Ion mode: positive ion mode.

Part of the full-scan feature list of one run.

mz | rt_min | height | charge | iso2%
101.008 | 14.38 | 1.5e1 | - | -
715.223 | 14.38 | 1.1e1 | - | -
223.996 | 14.38 | 3.4e1 | - | -
452.394 | 14.38 | 1.5e1 | - | -
291.619 | 14.38 | 9.9e0 | - | -
302.981 | 14.39 | 3.5e1 | - | -
165.991 | 14.39 | 1.4e1 | - | -
188.989 | 14.39 | 6.4e0 | - | -
141.989 | 14.40 | 3.1e1 | - | -
639.146 | 14.41 | 1.8e1 | - | -
178.988 | 14.41 | 7.1e0 | - | -
448.263 | 14.43 | 4.2e1 | - | -
483.270 | 14.43 | 2.2e1 | - | -
422.384 | 14.43 | 1.3e1 | - | -
113.518 | 14.43 | 5.1e0 | - | -
486.298 | 14.44 | 1.4e1 | - | -
576.571 | 14.44 | 6.1e0 | - | -
102.125 | 14.45 | 9.1e0 | - | -
367.188 | 14.46 | 2.9e1 | - | -
115.966 | 14.46 | 2.0e1 | - | -
640.150 | 14.46 | 1.1e1 | - | -
658.631 | 14.46 | 7.0e0 | - | -
467.282 | 14.47 | 3.8e1 | - | -
101.076 | 14.47 | 2.3e1 | - | -
142.992 | 14.47 | 1.5e1 | - | -
522.498 | 14.47 | 7.1e0 | - | -
284.915 | 14.48 | 2.5e1 | - | -
286.913 | 14.48 | 1.2e1 | - | -
606.588 | 14.48 | 1.1e1 | - | -
594.588 | 14.48 | 8.1e0 | - | -
100.955 | 14.48 | 7.1e0 | - | -
102.091 | 14.48 | 6.1e0 | - | -
140.997 | 14.49 | 4.5e1 | - | -
284.919 | 14.49 | 2.8e1 | - | -
549.516 | 14.49 | 8.6e0 | - | -
290.616 | 14.49 | 1.7e1 | - | -
618.597 | 14.49 | 1.1e1 | - | -
633.495 | 14.49 | 4.2e0 | - | -
546.515 | 14.49 | 4.1e0 | - | -
314.284 | 14.50 | 3.8e1 | - | -
